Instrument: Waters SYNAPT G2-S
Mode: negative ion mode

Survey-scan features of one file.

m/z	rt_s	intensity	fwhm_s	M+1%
516.815	797	5.9e2	24	-
668.760	797	5.8e2	51	-
474.843	797	5.6e2	28	-
183.012	797	5.1e2	20	-
586.799	797	5.0e2	12	-
485.873	797	4.9e2	17	-
654.789	797	4.7e2	20	-
324.888	797	4.5e2	28	-
392.876	797	4.5e2	56	-
712.744	797	3.9e2	28	-
265.950	797	3.5e2	48	-
642.761	797	3.5e2	72	-
721.777	797	3.2e2	43	-
395.131	797	3.2e2	20	-
844.747	797	3.0e2	17	-
306.918	800	2.0e3	36	-
379.154	800	1.8e3	20	17
804.737	800	1.6e3	25	-
842.775	800	1.4e3	12	-
830.746	800	1.3e3	17	-
762.760	800	1.2e3	25	-
814.772	800	1.2e3	17	55
321.209	800	1.1e3	24	-
554.855	800	1.1e3	17	-
334.919	800	1.0e3	17	-
402.907	800	1.0e3	17	-
196.946	800	9.4e2	20	-
526.852	800	8.7e2	45	-
638.814	800	8.4e2	20	-
610.815	800	8.4e2	17	-
806.734	800	8.0e2	20	-
458.865	800	7.6e2	24	-
570.830	800	7.5e2	12	-
544.824	800	7.0e2	20	-
764.760	800	6.8e2	20	-
406.852	800	5.9e2	28	-
553.859	800	5.8e2	12	-
460.862	800	5.2e2	17	-
628.787	800	5.0e2	25	-
612.811	800	5.0e2	17	-
502.844	800	3.8e2	45	-
822.763	800	3.2e2	28	-
670.762	800	2.6e2	28	-
351.219	800	2.0e2	20	-
662.827	805	9.3e2	17	-
425.256	805	4.2e2	20	-
206.898	805	2.9e2	45	-
338.858	809	1.6e3	36	-
231.931	809	1.3e3	12	-
157.931	809	1.2e3	12	-
192.929	809	1.0e3	20	-
132.868	809	9.9e2	20	-
102.933	809	7.2e2	25	-
268.867	813	1.6e3	13	-
294.829	813	9.1e2	52	-
246.886	813	8.6e2	21	-
245.067	813	8.4e2	25	-
149.994	813	7.7e2	48	-
200.859	813	5.1e2	28	-
295.830	813	3.5e2	25	-
274.885	813	3.4e2	25	-
342.872	813	3.4e2	45	-
156.893	813	3.4e2	28	-
168.989	817	1.1e3	23	-
184.876	817	8.4e2	20	-
173.871	817	7.3e2	40	-
261.850	817	6.9e2	31	-
265.828	817	6.2e2	36	-
135.970	817	4.2e2	53	-
186.874	817	3.3e2	20	-
329.837	817	2.7e2	23	-
246.074	822	1.8e3	20	29
134.865	822	1.2e3	28	-
136.863	822	3.9e2	40	-
416.845	822	3.6e2	36	-
194.905	825	1.2e3	48	-
263.865	825	1.1e3	23	-
150.915	825	8.6e2	64	-
143.935	825	7.3e2	35	-
166.910	825	6.6e2	44	-
323.854	825	6.6e2	31	-
225.060	825	5.7e2	16	-
443.829	825	5.2e2	31	-
398.864	825	3.2e2	35	-
162.933	825	3.1e2	28	-
401.804	825	2.6e2	31	-
574.816	825	1.6e2	31	-
146.937	828	1.6e3	25	-
307.855	828	1.4e3	28	-
482.809	828	5.2e2	23	-
218.868	828	4.6e2	44	-
311.832	828	3.7e2	56	-
339.827	828	3.1e2	52	-
410.783	828	2.0e2	40	-
427.750	828	1.6e2	16	-
424.816	833	1.7e3	56	19
262.857	833	1.6e3	31	-
488.826	833	1.0e3	59	-
427.855	833	8.0e2	43	-
163.941	833	7.4e2	31	-
392.778	833	7.0e2	52	-
350.857	833	6.4e2	39	-
605.752	833	5.9e2	28	-
459.827	833	5.1e2	71	-
463.767	833	4.7e2	39	-
375.841	833	4.6e2	20	-
247.893	833	4.6e2	31	-
418.846	833	4.5e2	16	-
233.930	833	4.4e2	31	-
152.922	833	4.0e2	35	-
379.820	833	3.2e2	35	-
422.820	833	3.2e2	28	-
631.712	833	2.7e2	36	-
354.834	833	2.7e2	31	-
149.927	833	2.2e2	43	-
203.903	833	1.7e2	16	-
153.920	833	1.7e2	33	-
511.817	833	1.7e2	20	-
357.866	833	1.7e2	35	-
278.853	837	1.1e3	28	-
161.926	837	8.1e2	39	-
237.907	837	6.1e2	20	-
135.902	837	6.1e2	40	-
618.785	837	6.0e2	20	-
495.738	837	5.5e2	16	-
624.799	837	4.8e2	49	-
531.754	837	4.8e2	28	-
776.633	837	4.7e2	24	-
595.696	837	4.7e2	21	-
206.973	837	4.3e2	36	-
158.978	837	4.2e2	41	-
574.755	837	3.8e2	52	-
342.824	837	3.7e2	28	-
550.796	837	3.6e2	20	-
478.772	837	3.6e2	28	-
190.872	837	3.3e2	24	-
279.864	837	3.2e2	35	-
225.897	837	3.0e2	67	-
346.800	837	2.9e2	36	-
563.725	837	2.7e2	36	-
660.714	837	2.6e2	39	-
560.785	837	2.4e2	20	-
498.783	837	2.3e2	36	-
634.758	837	2.2e2	23	-
673.673	837	1.8e2	23	-
401.830	837	1.6e2	67	-
490.806	837	1.4e2	28	-
428.792	841	5.9e2	44	30
506.770	841	5.2e2	21	-
556.813	841	4.3e2	63	-
395.779	841	3.7e2	28	-
289.936	841	2.8e2	48	-
514.782	841	2.8e2	56	-
137.899	841	2.6e2	40	-
508.769	841	1.8e2	24	-
556.742	841	1.8e2	28	-
372.901	841	1.7e2	24	-
427.858	845	5.7e2	41	-
241.897	845	4.1e2	31	-
452.812	845	2.1e2	36	-
408.816	845	1.8e2	31	-
575.758	850	3.3e2	36	-
346.839	850	3.2e2	48	-
330.877	850	2.8e2	67	-
426.797	850	2.7e2	52	-
114.989	850	2.6e2	24	-
489.828	850	2.1e2	24	-
191.935	853	4.4e2	56	-
605.758	853	2.8e2	33	-
476.836	853	2.5e2	20	-
486.787	853	1.8e2	51	-
554.822	853	1.6e2	36	-
399.849	856	2.0e2	33	-
560.792	856	1.9e2	23	-
430.774	856	1.8e2	56	-
391.838	861	3.0e2	28	-
248.908	861	2.0e2	33	-
291.864	861	1.9e2	33	-
272.881	864	2.5e2	44	-
663.791	864	1.4e2	28	-
654.738	864	1.1e2	33	-
146.931	869	4.1e2	12	-
340.864	869	1.5e2	20	-
443.863	873	6.2e2	56	-
507.808	873	3.4e2	24	-
349.849	873	2.0e2	32	-
309.870	873	2.0e2	28	-
376.878	873	1.6e2	20	-
306.918	877	1.2e2	23	-
